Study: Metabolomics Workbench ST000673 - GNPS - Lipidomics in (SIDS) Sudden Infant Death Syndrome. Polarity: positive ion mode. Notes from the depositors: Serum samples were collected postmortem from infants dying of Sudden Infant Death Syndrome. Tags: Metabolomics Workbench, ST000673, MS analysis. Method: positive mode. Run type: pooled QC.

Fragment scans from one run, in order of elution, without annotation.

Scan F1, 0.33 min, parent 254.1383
237.1583 37
237.1175 19
219.0922 100
212.1672 16
212.0902 13
191.0976 91
173.0869 17
171.1436 14
167.1472 19
163.0663 44
145.0964 47
125.0996 14
117.0636 19
108.0773 12

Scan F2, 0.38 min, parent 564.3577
564.3580 100
547.3308 28
482.9272 8
466.9456 9
466.7787 16
464.9546 12
302.9450 17
300.9472 19
294.8712 11
292.8771 14
218.9434 9
138.9379 10
136.9403 15
112.8958 9

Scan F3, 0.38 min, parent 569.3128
569.3061 100
511.2627 3
509.0541 4
487.0050 6
471.1582 3
471.0230 9
405.0298 4
389.0808 3
389.0065 4
330.9727 3
316.9197 3
307.0129 19
136.9405 4
112.8951 3

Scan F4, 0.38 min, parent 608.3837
608.3843 100
591.3569 18
526.2313 32
510.9374 30
510.7905 10
510.2549 22
346.9290 13
330.9575 27
316.9188 22
292.8713 14
248.9514 11
218.9418 15
166.9499 30
136.9400 12

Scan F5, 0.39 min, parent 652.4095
570.8354 11
554.8553 68
488.8328 11
472.8559 41
456.8814 33
332.8965 10
316.9197 27
308.8488 14
292.8737 100
276.8980 13
234.9168 15
218.9432 18
136.9395 18
112.8958 20

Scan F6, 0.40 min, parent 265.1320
265.1310 100
247.1318 1
204.9679 1
183.0365 1
182.1325 1
167.0806 3
166.9505 23
151.0790 1
138.9793 1
136.9335 1

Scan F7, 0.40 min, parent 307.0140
307.0122 100
247.0659 1
238.0780 1
225.0297 1
209.0425 1
208.9819 2
208.9532 1
188.0678 1
183.0403 1
167.0852 2
136.9393 2
135.0790 1
112.8901 1
109.9152 1

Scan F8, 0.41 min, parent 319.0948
319.0946 96
274.9085 5
236.9150 31
234.9147 5
220.9411 52
220.9030 3
218.9426 29
138.9379 100
136.9399 55
122.9242 2
94.9293 2

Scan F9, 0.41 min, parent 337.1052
337.1051 100
276.8965 1
239.0988 1
238.9134 10
236.9147 10
234.9150 1
194.9041 1
178.8731 1
176.8757 1
173.0518 1
172.8984 1
140.9363 4
138.9378 17
136.9406 5

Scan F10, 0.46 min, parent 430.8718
430.8723 25
371.1489 4
371.0994 7
349.1733 5
349.1113 5
349.0833 11
333.1622 6
333.1180 5
333.1017 11
332.8948 100
267.0766 36
254.8516 4
234.9161 90
136.9397 72

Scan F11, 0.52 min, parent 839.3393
839.3367 14
453.1653 100
425.1347 39

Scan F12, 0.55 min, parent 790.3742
790.3797 24
453.1789 2
437.1965 2
432.2433 3
415.2121 6
404.2070 61
387.1811 100
385.9584 2
369.1693 3
281.1034 2
267.1250 6
121.0650 3
105.0690 5

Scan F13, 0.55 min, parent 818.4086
818.4091 22
432.2380 46
415.2117 100
404.2066 15
387.1808 28
281.1389 6
267.1227 2
135.0811 3
119.0861 11

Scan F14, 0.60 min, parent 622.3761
622.3760 100
437.1942 5
432.2401 9
432.2244 3
415.2070 18
404.2096 3
387.1779 8
337.1027 41
219.1732 54
208.1824 4
208.1671 4
208.1324 7
208.0968 3
119.0832 4

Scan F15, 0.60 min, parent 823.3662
823.3622 26
437.1922 100
409.1602 22

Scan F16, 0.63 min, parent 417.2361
399.2037 3
283.1447 3
136.0839 4
135.0794 9
133.0622 2
121.0920 16
120.0888 63
119.0855 100
117.0706 2
107.0861 3
91.0540 4

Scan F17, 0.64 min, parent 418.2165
418.2190 100
401.2599 2
401.1972 4
383.2077 2
284.1390 3
283.1473 2
249.1008 2
136.0833 4
135.0792 3
133.0668 2
121.0915 11
120.0892 35
119.0850 35
108.0855 2

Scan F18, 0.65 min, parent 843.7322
453.1659 52
437.1916 35
433.2480 35
432.2349 52
430.2162 12
429.3080 6
429.2868 9
416.2134 48
415.2071 100
413.1957 14
412.3075 6
281.1393 10
119.0883 8
119.0826 9

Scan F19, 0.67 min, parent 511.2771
511.2770 100
494.3893 4
494.2011 2
493.3881 4
493.3292 2
476.3678 10
475.3860 2
458.3680 2
453.1663 24
452.1609 3
440.3650 4
437.1947 4
415.2177 3
97.0764 70

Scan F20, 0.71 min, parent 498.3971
498.3965 100
481.3636 46
463.3480 35
445.3319 12
438.1936 14
372.9646 5
364.1317 6
283.1753 45
249.1887 7
239.1493 6
195.1201 5
177.1123 6
133.0874 7
89.0609 6

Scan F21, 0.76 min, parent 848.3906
434.2432 20
433.2403 29
432.2370 19
417.2167 63
416.2139 100
415.2100 67
282.1403 5
281.1369 7
135.0799 4
120.0885 6
119.0851 16

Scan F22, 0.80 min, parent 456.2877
439.3323 100
421.3311 69
403.3181 61
397.1911 11
393.3347 8
385.3103 25
375.3232 19
367.2970 11
357.3172 9
327.2045 17
287.2398 8
279.2314 11
88.1129 94
59.0645 17

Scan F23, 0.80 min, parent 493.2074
493.2117 100
476.3019 6
451.1649 95
448.2117 6
433.1513 17
395.0998 30
387.1883 22
377.0933 13
369.1853 6
339.0428 7
331.1295 23
321.0278 5
227.0455 5
175.0151 7

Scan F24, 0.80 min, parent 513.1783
513.1783 100
453.1576 43
379.1060 12
319.0840 7
289.0754 2
247.0605 1
245.0343 1
233.0493 4
229.0551 2
217.0520 1
215.0415 2
191.0383 1
185.0123 4
124.9917 1

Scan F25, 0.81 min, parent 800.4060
800.4139 25
432.2347 29
415.2103 100
397.2029 3
386.2071 31
369.1814 53
313.1159 12
281.1388 7
135.0805 2
119.0856 10

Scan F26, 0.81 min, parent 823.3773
823.3769 60
455.1669 4
453.1679 4
439.1966 7
438.1943 10
437.1919 100
409.1676 35
408.1852 7
407.1806 4

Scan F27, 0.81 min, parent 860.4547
860.4479 17
446.2505 61
437.1867 2
432.2366 6
429.2262 100
415.2125 19
281.1396 4
133.1018 4
119.0859 8

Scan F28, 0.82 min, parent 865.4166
865.4103 33
453.1637 16
451.2833 3
451.2074 100
451.1513 9
437.1928 21
434.1762 2
433.1712 2

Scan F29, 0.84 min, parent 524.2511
524.2546 15
507.2265 7
451.1635 100
433.1521 8
395.0992 18
387.1923 8
377.0920 5
331.1295 12

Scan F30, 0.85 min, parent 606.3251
606.3322 100
550.2731 22
490.1152 1
459.1741 2
451.1653 47
437.1990 3
433.1561 3
414.2260 2
395.1013 7
387.1981 2
387.1830 2
331.1345 3
192.1377 4
100.1145 4

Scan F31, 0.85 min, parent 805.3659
805.3719 32
437.1935 100
421.2192 5
391.1856 13

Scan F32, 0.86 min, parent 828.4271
828.4301 30
460.2697 2
437.1929 3
432.2374 13
415.2113 26
414.2269 100
397.2000 95
263.1267 18
247.1332 2
119.0859 15

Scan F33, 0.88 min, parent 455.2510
455.2525 100
453.7247 1
438.3454 2
438.3259 1
438.2614 1
420.3505 1
420.3152 1
251.1958 1
119.0838 1
59.0634 23

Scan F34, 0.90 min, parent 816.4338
816.4246 39
616.1761 7
474.2857 16
457.2566 7
439.2499 20
432.2367 34
415.2120 100
402.2278 27
385.1996 41
281.1381 8
263.1280 6
251.1281 50
133.0650 11
119.0845 12

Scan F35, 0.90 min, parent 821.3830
821.3831 38
479.2393 2
453.1669 4
437.1929 100
407.1822 93

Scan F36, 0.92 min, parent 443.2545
443.2533 100
425.3560 5
407.3516 3
398.2007 6
389.3422 12
353.3200 2
323.1797 2
263.1260 2
147.1143 4
135.0824 2
133.0618 2
119.0863 6
101.1129 3
59.0638 32

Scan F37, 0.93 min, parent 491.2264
491.2318 100
489.6618 2
474.3009 4
474.2780 2
474.2508 3
473.3697 9
473.3488 7
455.3452 3
432.2146 2
413.3501 2
406.2415 2
403.3478 2
385.3397 3
59.0636 11

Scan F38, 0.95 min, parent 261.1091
243.1738 11
200.0220 19
160.0354 10
160.0003 49
159.0016 26
158.9933 9
142.0844 8
140.9980 8
140.0027 29
133.0627 51
99.9774 25
98.9761 100
86.0748 9
83.0536 8

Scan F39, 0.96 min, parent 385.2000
385.2007 22
368.3072 4
368.2470 3
367.1839 5
325.1695 2
265.1492 5
251.1269 61
235.1311 12
171.1194 5
151.0787 2
149.0875 2
133.0644 100
119.0847 3
105.0727 4

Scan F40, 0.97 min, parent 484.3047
484.3034 100
467.3734 33
449.3613 28
431.3522 31
421.3711 4
413.3423 18
403.3553 21
395.3286 3
389.3404 4
327.2051 5
319.2594 2
251.1270 3
100.1121 9
88.1134 28

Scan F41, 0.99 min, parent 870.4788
870.4713 91
790.5908 10
616.1744 18
558.3672 14
474.2822 94
457.2523 13
455.1676 14
454.1664 16
439.2436 100
414.2258 24
397.2063 67
263.1272 43
261.1098 39
119.0854 32

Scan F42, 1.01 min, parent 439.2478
439.2477 100
422.3196 9
421.2138 4
403.3513 4
403.3260 14
393.3198 9
338.2081 12
305.1763 11
261.1097 47
203.1425 5
133.0643 16
119.0847 92
111.0440 6
91.0525 5

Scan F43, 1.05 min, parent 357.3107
357.3071 28
340.3589 23
340.1757 100
284.1110 38
283.1057 13
256.9603 18
228.0544 17
227.0459 30
189.1300 8
130.0722 6
127.0505 8
119.0856 13
88.1172 7
59.0636 28

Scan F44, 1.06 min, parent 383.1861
383.1901 9
365.3278 4
338.9955 3
325.2813 5
322.9886 5
301.1420 100
249.1132 9
233.1111 3
231.1088 8
215.1063 4
133.0623 7
88.1114 2
59.0621 3

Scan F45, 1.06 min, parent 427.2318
410.2405 9
409.2606 9
395.1932 12
386.1957 9
367.2335 11
367.1726 17
314.1456 8
276.1237 7
133.0636 10
119.0872 16
115.0875 8
89.1141 7
88.1139 13
59.0637 100

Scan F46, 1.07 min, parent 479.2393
479.2403 100
462.3314 3
461.3675 4
461.2841 1
449.1756 3
443.3748 2
443.3368 1
438.1945 5
425.3343 3
419.1848 31
399.3220 1
399.2903 2
303.1231 2
165.0939 3

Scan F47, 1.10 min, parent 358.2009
358.1960 25
341.1849 5
341.0920 100
323.2063 6
309.2104 14
285.1199 7
284.1162 6
281.2159 10
256.9639 57
253.1485 6
191.1379 7
173.1312 25
149.0195 8
119.0846 8

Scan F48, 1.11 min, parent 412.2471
412.2466 100
395.3218 9
395.1747 8
377.3052 20
359.2901 11
341.2788 6
320.2484 3
245.1109 10
241.1936 3
199.1138 10
133.0646 10
102.1278 3
100.1124 73
88.1136 5

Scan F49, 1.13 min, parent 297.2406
280.1621 48
279.2309 6
224.1006 3
206.0882 18
205.0848 5
150.0262 96
149.0225 100
122.0340 2
121.0287 4
58.0764 2
57.0735 6

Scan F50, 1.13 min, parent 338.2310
321.2846 7
321.2458 34
321.1227 7
280.0979 7
279.1597 22
279.0844 9
205.0862 10
188.1152 10
170.0897 5
119.0832 6
88.1158 8
60.0831 52
60.0670 10
59.0643 100

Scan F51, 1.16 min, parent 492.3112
492.3107 100
475.2945 40
474.3658 6
433.2185 5
419.2284 19
363.1703 27
307.1034 13
281.2442 3
251.0448 9
197.1264 3
184.0719 14
124.9951 3
104.1106 3
88.1159 3

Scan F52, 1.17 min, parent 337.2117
337.2130 73
319.2264 7
279.0988 4
277.2038 2
254.1526 4
245.0982 2
214.9544 3
187.1134 6
159.1139 4
145.1009 2
133.0640 8
119.0873 3
59.0636 100

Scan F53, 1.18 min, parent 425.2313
425.2299 63
408.3362 15
390.3051 26
372.2988 8
325.2742 12
291.1569 78
240.1517 13
233.1183 20
187.1112 21
177.1298 15
159.1163 25
133.0643 100
119.0889 8
99.0498 13

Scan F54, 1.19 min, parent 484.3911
484.3856 71
467.3683 100
449.3613 63
431.3521 47
421.3677 19
413.3416 26
407.3569 6
403.3558 43
397.2030 6
389.3412 11
291.2260 4
279.2289 5
88.1130 21
88.0772 9

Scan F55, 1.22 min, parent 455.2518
455.2513 100
438.3299 9
437.3671 9
419.3592 11
419.3428 2
402.3492 3
401.3419 9
391.3454 6
377.3454 6
245.2305 2
133.0657 6
119.0856 13
101.1133 2
59.0632 40

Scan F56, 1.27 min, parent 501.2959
501.2916 100
483.3934 1
483.3833 1
447.3516 1
419.1798 1
416.2072 1
249.1092 1
120.0916 1
119.0868 1
59.0636 16

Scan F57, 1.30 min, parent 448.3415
448.3421 97
431.1746 100
375.1112 16
335.1778 5
319.0497 4
279.1128 5
223.0533 8

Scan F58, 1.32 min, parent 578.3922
578.3912 16
561.2733 3
520.3394 100
502.3288 6
451.1656 2
184.0727 12

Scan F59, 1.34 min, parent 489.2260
489.2260 100
472.4068 4
472.3393 6
472.2788 25
436.3647 3
416.2141 14
392.3462 9
338.2004 3
321.2369 5
135.0743 3
120.0880 3
119.0845 6
105.0735 5
59.0636 25

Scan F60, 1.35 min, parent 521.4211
519.6838 4
503.3311 70
444.2585 3
338.2755 6
258.1097 3
185.0757 40
184.0726 100
166.0620 3
124.9998 8
105.1111 8
104.1079 26
86.0979 5
